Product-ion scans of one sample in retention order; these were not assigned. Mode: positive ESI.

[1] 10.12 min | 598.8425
Mass = 90.9827; 108.9768; 133.9897; 158.9672; 172.9836; 189.0605; 200.9427; 215.0045; 223.1583; 226.9537; 227.9573; 294.9409; 326.8457; 362.9230; 363.9299; 396.8769; 406.9497; 427.8004; 429.0154; 430.9099; 462.3805; 463.8909; 510.3129; 529.0287; 554.1826; 559.0088; 596.5735; 596.8737
Relative = 11; 5; 5; 48; 4; 6; 8; 4; 6; 100; 6; 12; 4; 33; 11; 4; 4; 4; 7; 23; 4; 4; 4; 4; 4; 4; 7; 4

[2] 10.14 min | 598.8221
Mass = 90.9805; 128.9584; 158.9668; 160.9719; 192.9325; 200.9447; 226.9193; 226.9546; 228.9485; 285.0056; 294.9366; 325.2148; 326.9143; 326.9799; 351.1754; 362.9281; 385.3245; 386.9639; 390.9716; 394.8824; 430.9073; 461.1861; 462.8817; 527.9952; 533.3534; 551.4966; 574.2144; 595.5079
Relative = 31; 5; 43; 4; 6; 4; 3; 100; 4; 3; 13; 4; 5; 4; 4; 16; 5; 5; 5; 5; 10; 3; 8; 4; 4; 6; 4; 3

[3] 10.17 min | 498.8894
Mass = 90.9815; 107.9727; 132.9054; 158.9663; 159.9710; 164.0046; 226.9541; 227.9547; 294.9445; 329.1710; 333.2070; 362.9291; 363.9312; 430.9173; 457.2654; 495.5756; 496.5852
Relative = 33; 3; 3; 39; 2; 2; 100; 3; 4; 3; 3; 12; 3; 7; 2; 6; 6

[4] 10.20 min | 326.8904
Mass = 90.9811; 91.9871; 92.9867; 98.1102; 104.9976; 118.9727; 120.9909; 158.9285; 158.9666; 159.9729; 161.0203; 165.9271; 178.9035; 191.0190; 194.8782; 201.0780; 208.9215; 230.8755; 244.8871; 246.9017; 251.9108; 256.9647; 258.9693; 261.9061; 279.9048; 284.0761; 325.0554; 325.1246
Relative = 100; 5; 3; 3; 4; 5; 7; 3; 65; 6; 3; 4; 3; 4; 3; 2; 5; 3; 3; 3; 3; 4; 5; 2; 4; 4; 3; 2

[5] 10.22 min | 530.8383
Mass = 90.9795; 122.9871; 135.0094; 158.9116; 158.9681; 185.1411; 216.9252; 226.9530; 227.1549; 227.2423; 227.9586; 230.9922; 237.9577; 243.1011; 254.9908; 256.9608; 293.0521; 294.9471; 346.9895; 361.0531; 361.1508; 362.9277; 363.0755; 366.9063; 394.9387; 463.1926; 490.9742
Relative = 13; 2; 3; 3; 26; 3; 3; 100; 2; 2; 4; 2; 3; 3; 3; 3; 2; 3; 3; 2; 2; 5; 2; 2; 2; 3; 3

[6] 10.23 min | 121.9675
Mass = 82.9438; 107.0770; 121.9708
Relative = 6; 6; 100

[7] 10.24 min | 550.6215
Mass = 90.9814; 111.1282; 158.9674; 216.9207; 218.9178; 221.0462; 226.9558; 241.9706; 261.1089; 270.3247; 276.9547; 278.1056; 283.1467; 298.3487; 302.7986; 328.8828; 344.0279; 344.9388; 419.2436; 435.2191; 443.4062; 466.2556; 482.9953; 493.3452; 504.9266; 547.3253; 547.9898; 548.6116
Relative = 36; 42; 39; 21; 39; 31; 80; 29; 19; 30; 32; 23; 23; 100; 50; 27; 20; 20; 19; 19; 26; 20; 20; 28; 25; 29; 36; 29

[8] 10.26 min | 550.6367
Mass = 80.9531; 90.9827; 104.0169; 158.9642; 200.9603; 208.9609; 219.0073; 220.1476; 222.9722; 226.9485; 237.1434; 263.9621; 276.9401; 280.9330; 281.0077; 296.3322; 298.3489; 345.2311; 369.0692; 380.0294; 408.9559; 415.0244; 497.6502; 507.0197; 530.5304; 535.0147; 536.5279; 550.6285
Relative = 2; 5; 4; 2; 2; 2; 2; 2; 4; 5; 3; 2; 6; 3; 2; 2; 11; 3; 2; 3; 2; 3; 2; 2; 2; 2; 2; 100

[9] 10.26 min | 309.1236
Mass = 120.0576; 174.9401; 218.8967; 241.9039; 241.9822; 253.9173; 307.0800; 307.1247
Relative = 54; 46; 43; 70; 100; 86; 76; 43

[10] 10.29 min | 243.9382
Mass = 86.1075; 90.9809; 107.9682; 148.0869; 175.0355; 179.9842; 191.0953; 198.9566; 198.9863; 204.1615; 228.1354; 242.1510; 242.2870
Relative = 8; 8; 20; 6; 4; 8; 6; 5; 6; 6; 4; 5; 100

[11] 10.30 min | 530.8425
Mass = 90.9627; 90.9817; 122.9891; 158.9669; 163.0032; 200.9525; 226.9252; 226.9527; 227.9661; 244.0530; 246.1725; 269.0111; 277.1863; 279.0355; 339.1851; 363.0016; 394.8961; 436.9469; 460.9987; 462.9803; 465.2064
Relative = 5; 15; 3; 23; 3; 3; 11; 100; 2; 3; 3; 3; 3; 2; 4; 2; 4; 2; 3; 2; 2

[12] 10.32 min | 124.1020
Mass = 109.0680
Relative = 100

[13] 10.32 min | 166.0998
Mass = 107.0644; 120.0873; 124.0930; 125.0858; 126.0929; 138.0713; 148.0893; 149.0977; 166.1020
Relative = 7; 7; 38; 15; 10; 6; 10; 9; 100

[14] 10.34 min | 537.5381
Mass = 107.9715; 127.9703; 128.9507; 200.9572; 226.9482; 228.2305; 235.0554; 254.2488; 268.9589; 268.9978; 269.1373; 281.2934; 282.2534; 282.2833; 283.2820; 299.3084; 308.2951; 310.2451; 310.2758; 318.9949; 332.0256; 336.9290; 339.9250; 346.2447; 354.9502; 404.9091; 535.3021; 537.5434
Relative = 7; 10; 10; 12; 6; 5; 5; 9; 6; 8; 5; 12; 10; 100; 24; 19; 7; 7; 5; 9; 8; 26; 7; 7; 6; 10; 11; 66

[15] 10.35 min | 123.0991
Mass = 79.0492; 81.0514; 82.0626; 83.0613; 106.0730
Relative = 100; 64; 100; 75; 82

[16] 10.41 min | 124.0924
Mass = 83.0629; 107.0632; 124.0908
Relative = 2; 1; 100

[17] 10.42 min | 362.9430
Mass = 90.9818; 91.0327; 91.9841; 92.9836; 108.9939; 158.9208; 158.9673; 159.0532; 159.1109; 159.9766; 161.0187; 184.9853; 215.0930; 226.9532; 227.9458; 295.0876; 297.0057; 361.1482; 361.2421
Relative = 100; 3; 3; 2; 2; 3; 80; 3; 2; 2; 3; 3; 3; 91; 2; 2; 4; 8; 2

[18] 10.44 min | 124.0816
Mass = 81.0766; 83.0562; 107.0618
Relative = 100; 71; 90

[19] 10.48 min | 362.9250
Mass = 90.9817; 158.9670; 159.9705; 226.9035; 226.9534; 227.9530; 361.1409
Relative = 81; 52; 3; 3; 100; 5; 4

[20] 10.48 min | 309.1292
Mass = 90.9794; 91.9901; 107.9681; 158.9707; 172.9812; 184.8886; 184.9861; 237.1124; 243.0143; 243.9430; 256.2221; 307.1608; 309.1328
Relative = 5; 6; 5; 6; 7; 6; 8; 7; 6; 9; 8; 11; 100

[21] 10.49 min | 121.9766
Mass = 121.9697; 122.0736; 122.1012
Relative = 100; 5; 21

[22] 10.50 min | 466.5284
Mass = 90.9819; 128.9545; 158.9680; 159.9684; 163.0001; 193.0446; 194.0123; 226.8941; 226.9199; 226.9581; 228.9563; 231.0924; 284.8099; 335.1519; 383.0171; 396.9785; 399.9444; 407.2084; 418.8193; 420.0318; 464.2977
Relative = 72; 31; 39; 29; 17; 18; 21; 21; 20; 100; 33; 30; 21; 18; 15; 21; 19; 21; 21; 21; 23

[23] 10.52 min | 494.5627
Mass = 90.9805; 91.9864; 129.9916; 158.9648; 193.0504; 200.9520; 220.0083; 226.8335; 226.9520; 241.2780; 256.9583; 257.0399; 259.0767; 277.9630; 289.0500; 290.9726; 326.8670; 352.9178; 357.0711; 358.9533; 359.0077; 360.9511; 362.9379; 373.7148; 412.9568; 425.0116; 426.9417; 492.1997
Relative = 21; 7; 7; 29; 7; 5; 6; 6; 100; 5; 4; 8; 5; 6; 6; 12; 4; 4; 6; 4; 10; 4; 8; 6; 5; 5; 4; 6

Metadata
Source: Homo sapiens
Acquired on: impact
Study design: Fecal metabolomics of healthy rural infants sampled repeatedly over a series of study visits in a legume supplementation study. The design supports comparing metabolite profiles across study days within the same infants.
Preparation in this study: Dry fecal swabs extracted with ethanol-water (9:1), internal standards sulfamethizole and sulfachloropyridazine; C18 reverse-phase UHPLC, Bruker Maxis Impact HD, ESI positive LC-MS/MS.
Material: feces
Clinical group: healthy
Time: day 0
Extract: ethanol-water (9:1)
Method: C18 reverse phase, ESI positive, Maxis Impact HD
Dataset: Malawi Legume Study
Accession: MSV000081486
